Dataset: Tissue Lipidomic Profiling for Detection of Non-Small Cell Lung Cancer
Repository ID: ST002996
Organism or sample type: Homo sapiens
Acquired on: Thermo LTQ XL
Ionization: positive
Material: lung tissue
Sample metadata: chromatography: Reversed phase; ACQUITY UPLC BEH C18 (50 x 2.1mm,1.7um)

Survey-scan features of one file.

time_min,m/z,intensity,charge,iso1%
2.80,723.142,7.2e5,1,65
2.80,460.269,7.1e5,-,-
2.82,939.595,6.6e6,1,60
2.82,955.569,6.2e6,1,60
2.82,536.467,4.7e6,1,39
2.82,936.646,2.1e6,1,22
2.82,371.101,1.3e6,1,28
2.82,707.169,8.1e5,1,62
2.82,355.070,7.8e5,-,-
2.84,684.562,2.4e6,1,44
2.88,934.640,9.3e6,1,60
2.88,205.068,2.3e6,-,-
2.90,818.590,7.3e6,1,52
2.90,814.559,2.9e6,1,58
2.90,840.573,2.6e6,1,53
2.90,856.569,1.8e6,1,56
2.90,842.589,1.3e6,1,52
2.90,812.541,1.2e6,1,47
2.90,838.559,1.2e6,1,53
2.90,820.548,1.1e6,1,45
2.90,810.525,8.3e5,-,-
2.90,843.658,8.2e5,1,65
2.90,859.653,8.0e5,-,-
2.92,488.395,6.0e6,1,32
2.92,834.585,5.6e6,1,52
2.92,788.543,4.5e6,1,41
2.92,640.536,2.6e6,1,40
2.92,327.253,1.4e6,-,-
2.92,754.501,1.1e6,1,53
2.92,457.277,9.9e5,-,-
2.92,824.578,9.8e5,1,55
2.94,790.559,1.2e7,1,41
2.94,528.463,8.5e5,-,-
2.94,816.537,8.1e5,1,47
2.94,467.409,7.1e5,-,-
2.96,121.123,7.9e6,-,-
2.96,782.532,1.7e6,1,46
2.96,528.499,1.4e6,1,33
2.96,386.399,1.3e6,1,29
2.96,139.988,1.2e6,-,-
2.96,429.373,1.1e6,-,-
2.96,612.163,7.7e5,-,-
3.00,303.304,3.7e6,1,24
3.00,606.449,2.4e6,1,38
3.00,596.510,2.3e6,1,36
3.00,254.248,1.9e6,1,23
3.00,240.232,1.7e6,-,-
3.00,780.517,1.7e6,1,34
3.00,759.627,1.5e6,1,41
3.00,355.369,1.4e6,1,32
3.00,226.216,1.3e6,-,-
3.00,296.294,1.0e6,-,-
3.00,198.185,9.1e5,-,-
3.00,184.170,7.2e5,-,-
3.00,168.916,7.0e5,-,-
3.01,774.563,6.2e6,1,44
3.01,422.293,2.0e6,-,-
3.01,268.263,1.9e6,1,23
3.01,212.201,1.2e6,-,-
3.01,756.553,1.2e6,1,49
3.01,757.520,1.1e6,1,55
3.03,697.657,1.9e6,1,62
3.03,338.516,1.7e6,-,-
3.05,580.433,4.4e6,1,43
3.05,336.326,1.9e6,1,24
3.05,798.527,1.9e6,1,47
3.05,473.324,1.2e6,-,-
3.07,756.517,2.6e6,-,-
3.07,624.447,1.5e6,1,43
3.09,552.483,2.6e6,1,32
3.11,772.548,7.8e6,1,45
3.13,819.593,2.4e6,1,30
3.13,407.352,1.5e6,1,29
3.15,796.548,3.3e6,1,49
3.15,568.427,1.4e6,1,44
3.15,429.337,8.0e5,1,31
3.17,798.563,6.4e6,1,49
3.17,508.457,3.0e6,1,33
3.17,814.559,3.0e6,1,54
3.19,364.357,1.2e6,1,25
3.21,538.387,1.9e6,1,29
3.21,822.563,1.6e6,1,59
3.21,874.580,1.4e6,1,43
3.21,632.465,1.2e6,1,39
3.21,498.452,7.0e5,1,31
3.23,858.584,1.5e6,1,56
3.25,447.405,7.9e5,-,-
3.25,841.642,7.0e5,1,52
3.27,464.431,2.7e6,1,28
3.27,884.543,1.7e6,1,52
3.27,385.274,1.4e6,1,32
3.27,856.569,1.2e6,1,50
3.27,571.397,7.7e5,1,36
3.29,452.322,5.9e6,1,24
3.29,625.410,2.5e6,1,46
3.29,423.347,1.4e6,1,22
3.29,683.463,1.1e6,-,-
3.29,560.504,8.7e5,1,38
3.31,800.578,2.9e6,1,51
3.31,568.427,1.1e6,-,-
3.31,830.554,9.4e5,1,54
3.33,420.405,2.5e6,1,28
3.33,445.368,2.2e6,1,32
3.33,463.378,1.6e6,1,35
3.33,485.360,9.8e5,1,29
3.35,772.549,9.4e6,1,49
3.35,816.574,7.1e6,1,44
3.35,670.468,6.8e6,1,44
3.35,647.512,6.4e6,1,42
3.35,488.395,5.2e6,1,29
3.35,416.365,2.0e6,1,36
3.35,653.441,1.8e6,1,37
3.35,171.149,1.2e6,-,-
3.35,403.378,1.2e6,-,-
3.35,327.253,8.5e5,-,-
3.35,519.368,8.4e5,-,-
3.35,433.368,8.2e5,-,-
3.35,398.233,7.3e5,1,33
3.35,698.500,7.2e5,-,-
3.37,493.350,2.7e6,1,32
3.37,756.518,2.2e6,1,42
3.37,840.574,1.9e6,1,52
3.37,434.375,1.5e6,1,31
3.37,794.531,1.1e6,1,40
3.37,786.528,9.4e5,1,42
3.37,590.455,9.2e5,1,54
3.37,509.324,7.3e5,-,-
3.37,430.409,7.3e5,-,-
3.39,587.512,1.9e6,1,39
3.39,547.520,1.5e6,1,32
3.39,564.439,7.9e5,-,-
3.39,476.408,6.9e5,-,-
3.41,422.303,3.7e6,-,-
3.41,782.532,1.7e6,-,-
3.41,468.478,1.2e6,1,30
3.41,780.517,1.1e6,1,48
3.41,812.543,9.6e5,1,47
3.41,359.352,7.4e5,-,-
3.43,431.352,3.2e6,1,29
3.43,568.385,1.3e6,1,40
3.43,820.546,1.2e6,1,43
3.44,650.475,9.1e6,1,38
3.44,860.543,1.9e6,1,48
3.44,780.554,1.2e6,1,52
3.44,537.507,1.0e6,1,21
3.44,762.506,9.5e5,1,52
3.44,417.336,8.5e5,-,-
3.46,842.590,3.3e6,1,56
3.46,205.068,2.3e6,-,-
3.46,595.137,2.1e6,1,56
3.46,695.510,1.9e6,1,38
3.46,297.082,1.4e6,-,-
3.46,782.569,1.2e6,-,-
3.46,355.070,1.2e6,1,31
3.46,299.062,9.2e5,-,-
3.46,378.334,9.2e5,-,-
3.46,672.457,8.3e5,1,40
3.46,361.274,8.1e5,-,-
3.46,864.573,8.0e5,1,66
3.46,250.178,7.5e5,-,-
3.48,592.470,9.9e6,1,36
3.48,352.357,1.8e6,1,23
3.48,600.556,8.5e5,1,35
3.48,614.452,7.7e5,1,43
3.50,566.455,7.4e6,1,35
3.50,552.197,3.7e6,1,46
3.50,676.491,2.2e6,1,46
3.50,423.307,1.1e6,-,-
3.50,400.415,8.0e5,-,-
3.50,371.101,7.5e5,-,-
3.52,536.504,2.6e6,-,-
3.52,419.352,1.8e6,1,23
3.52,594.450,1.1e6,1,37
3.54,548.408,1.2e6,1,41
3.54,726.506,8.0e5,1,39
3.54,610.408,7.1e5,1,39
3.56,385.274,3.4e6,1,27
3.56,792.574,3.0e6,1,54
3.56,442.400,1.8e6,1,21
3.56,522.392,1.4e6,1,32
3.56,841.498,1.2e6,1,51
3.56,768.554,1.0e6,1,44
3.56,844.603,7.6e5,1,47
3.56,428.385,7.1e5,-,-
3.58,836.543,7.1e6,1,58
3.58,337.274,4.6e6,1,24
3.58,429.405,2.3e6,-,-
3.58,819.516,2.2e6,1,48
3.58,981.603,1.2e6,1,54
3.60,556.530,3.3e6,1,34
3.60,784.584,1.7e6,1,53
3.60,598.504,1.1e6,1,41
3.60,856.569,1.0e6,-,-
3.60,800.542,9.7e5,1,59
3.62,738.506,3.5e6,1,48
3.62,618.486,2.0e6,1,38
3.62,796.547,1.8e6,1,47
3.62,808.584,1.3e6,-,-
3.62,580.385,1.3e6,1,38
3.62,750.564,1.3e6,1,42
3.62,780.553,9.0e5,-,-
3.62,415.389,8.2e5,-,-
3.62,789.499,7.8e5,1,41
3.62,801.507,7.1e5,1,34
3.64,722.511,3.2e6,1,45
3.64,810.600,1.6e6,1,58
3.64,537.313,1.3e6,-,-
3.64,443.420,1.0e6,-,-
3.66,852.553,1.2e6,1,52
3.68,121.123,1.1e7,-,-
3.68,698.499,6.0e6,1,43
3.68,711.494,4.9e6,1,31
3.68,764.522,2.9e6,1,42
3.68,684.483,2.2e6,1,45
3.68,712.515,2.2e6,1,49
3.68,738.532,2.1e6,1,49
3.68,735.564,2.0e6,1,52
3.68,675.423,1.8e6,1,45
3.68,691.396,1.2e6,1,40
3.68,703.510,1.0e6,1,28
3.68,726.532,1.0e6,-,-
3.70,776.579,3.5e6,1,42
3.70,748.525,1.8e6,1,58
3.70,804.266,1.4e6,-,-
3.70,805.266,1.3e6,-,-
3.70,790.247,1.1e6,1,76
3.70,781.187,1.1e6,-,-
3.70,355.070,1.0e6,-,-
3.70,433.368,9.5e5,-,-
3.72,741.195,1.2e6,-,-
3.72,371.101,1.1e6,1,26
3.72,742.196,1.0e6,1,56
3.72,445.120,9.4e5,-,-
3.74,774.564,5.0e6,1,49
3.74,311.258,1.2e6,1,25
3.74,762.530,1.0e6,1,55
3.76,886.558,1.8e6,1,57
3.76,564.499,1.5e6,1,36
3.76,470.371,1.2e6,1,34
3.76,925.519,1.1e6,1,45
3.76,830.451,1.1e6,1,53
3.78,812.543,8.8e6,1,52
3.78,361.274,6.2e6,1,23
3.78,795.516,3.8e6,1,44
3.78,469.365,2.2e6,-,-
3.78,856.512,1.8e6,1,46
3.78,261.242,1.5e6,-,-
3.78,391.284,1.5e6,1,29
3.78,608.465,1.3e6,-,-
3.78,817.499,1.1e6,1,56
3.78,777.505,1.1e6,-,-
3.78,614.500,1.0e6,1,52
3.80,661.528,6.3e6,1,46
3.80,816.574,2.3e6,1,47
3.82,838.559,1.5e6,1,52
3.82,387.289,1.0e6,1,26
3.84,818.590,8.9e6,1,45
3.84,752.522,3.4e6,1,43
3.84,451.378,2.7e6,1,40
3.84,650.535,1.3e6,1,39
3.84,504.441,1.0e6,1,38
3.84,713.496,8.1e5,1,60
3.85,489.405,3.3e6,1,32
3.85,469.308,2.8e6,1,31
3.85,476.410,2.4e6,1,34
3.85,516.441,1.8e6,1,40
3.85,683.394,1.8e6,1,47
3.85,490.426,1.5e6,-,-
3.85,552.426,1.0e6,-,-
3.85,700.549,8.6e5,1,48
3.85,640.515,7.8e5,1,59
3.85,836.674,7.6e5,-,-
3.85,167.070,7.6e5,-,-
3.87,205.068,1.7e6,-,-
3.87,738.506,1.3e6,1,47
3.87,562.375,1.1e6,1,43
3.89,719.569,1.2e7,1,42
3.89,556.530,1.1e7,1,39
3.89,802.594,8.8e6,1,49
3.89,828.553,5.8e6,1,53
3.89,446.371,4.3e6,1,16
3.89,814.558,3.2e6,1,58
3.89,686.182,2.4e6,1,55
3.89,784.585,2.0e6,1,39
3.89,291.216,9.7e5,1,23
3.89,574.480,9.5e5,-,-
3.89,850.595,9.2e5,1,40
3.89,741.552,9.1e5,1,40
3.91,778.538,6.7e6,1,46
3.91,793.498,4.2e6,1,44
3.91,753.504,3.2e6,1,55
3.91,776.581,2.0e6,1,57
3.91,383.331,1.6e6,-,-
3.91,810.600,1.4e6,1,52
3.91,552.498,7.3e5,-,-
3.93,800.579,9.6e6,1,53
3.95,705.723,8.3e6,1,48
3.95,731.738,5.7e6,1,58
3.95,114.092,3.8e6,-,-
3.95,924.559,3.4e6,1,55
3.95,687.543,3.3e6,1,47
3.95,634.480,2.1e6,1,44
3.95,784.547,1.2e6,1,50
3.95,700.518,7.8e5,1,52
3.95,349.346,7.1e5,-,-
3.97,824.579,5.6e6,1,56
3.97,679.707,4.4e6,1,45
3.97,647.503,2.5e6,1,47
3.97,862.559,1.5e6,1,49
3.97,907.532,1.1e6,-,-
3.99,608.465,1.1e7,1,35
3.99,826.594,4.6e6,1,54
3.99,842.590,3.9e6,1,50
3.99,878.569,2.8e6,1,65
3.99,894.600,2.7e6,1,58
3.99,335.258,1.3e6,-,-
3.99,580.470,8.2e5,-,-
4.03,796.548,3.0e6,1,47
4.03,712.527,2.8e6,1,46
4.03,691.538,2.7e6,1,47
4.03,414.430,1.6e6,1,27
4.03,438.503,1.6e6,1,37
4.03,843.657,1.3e6,1,51
4.03,832.512,1.1e6,-,-
4.03,624.520,9.7e5,1,53
4.03,888.574,9.5e5,-,-
4.03,848.578,8.5e5,1,59
4.03,812.579,7.8e5,1,47
4.03,630.446,7.6e5,1,46
4.06,702.506,4.1e6,1,42
4.06,803.598,2.2e6,-,-
4.06,462.147,1.2e6,1,35
4.06,680.363,9.9e5,-,-
4.06,777.525,8.6e5,-,-
4.10,826.535,2.8e6,1,50
4.10,102.128,1.7e6,-,-
4.10,827.661,7.5e5,-,-
4.13,387.289,3.6e6,1,31
4.13,650.535,2.9e6,1,43
4.13,526.483,2.2e6,1,41
4.13,313.273,1.3e6,-,-
4.13,738.506,8.2e5,-,-
4.13,128.124,7.8e5,-,-
4.13,730.526,7.7e5,-,-
4.17,670.467,1.1e7,1,46
4.17,623.503,1.1e7,1,42
4.17,900.559,1.0e7,1,53
4.17,814.559,3.8e6,1,48
4.17,883.532,3.7e6,1,50
4.17,363.289,3.4e6,-,-
4.17,381.079,2.5e6,1,14
4.17,752.581,2.4e6,1,48
4.17,653.441,2.2e6,-,-
4.17,782.532,2.2e6,1,56
4.17,205.068,2.2e6,-,-
4.17,752.522,2.1e6,-,-
4.17,566.418,1.9e6,1,37
4.17,446.371,1.4e6,-,-
4.17,797.530,1.4e6,1,46
4.17,722.507,1.3e6,-,-
4.17,858.585,1.3e6,1,46
4.17,905.514,1.0e6,-,-
4.17,739.537,9.7e5,-,-
4.17,786.503,6.9e5,-,-
4.20,800.579,7.5e6,1,56
4.20,122.081,7.4e6,1,6
4.20,858.482,3.3e6,1,63
4.20,822.564,1.5e6,1,61
4.20,367.336,1.4e6,-,-
4.20,800.519,1.4e6,-,-
4.20,810.600,1.3e6,1,47
4.20,381.351,1.3e6,-,-
4.20,597.488,1.1e6,1,34
4.24,339.289,9.3e6,1,21
4.24,870.600,9.2e6,1,54
4.24,385.274,6.3e6,1,27
4.24,802.535,6.0e6,-,-
4.24,821.532,4.8e6,1,40
4.24,521.381,4.1e6,-,-
4.24,698.499,3.4e6,1,42
4.24,843.514,1.5e6,1,39
4.24,355.284,1.5e6,-,-
4.24,825.648,1.4e6,1,39
4.24,748.525,1.2e6,-,-
4.24,386.352,8.8e5,-,-
4.28,464.446,2.3e6,-,-
4.31,876.555,7.4e6,1,49
4.31,880.584,2.0e6,-,-
4.31,722.534,1.2e6,-,-
4.31,775.571,1.1e6,-,-
4.31,795.516,8.2e5,1,37
4.34,599.503,7.6e6,1,40
4.34,713.499,5.5e6,1,36
4.34,1039.640,3.2e6,1,56
4.34,766.537,3.2e6,1,45
4.34,812.543,2.8e6,1,48
4.34,859.532,2.4e6,1,48
4.34,168.883,1.3e6,-,-
4.34,721.585,1.2e6,-,-
4.38,700.488,6.9e6,-,-
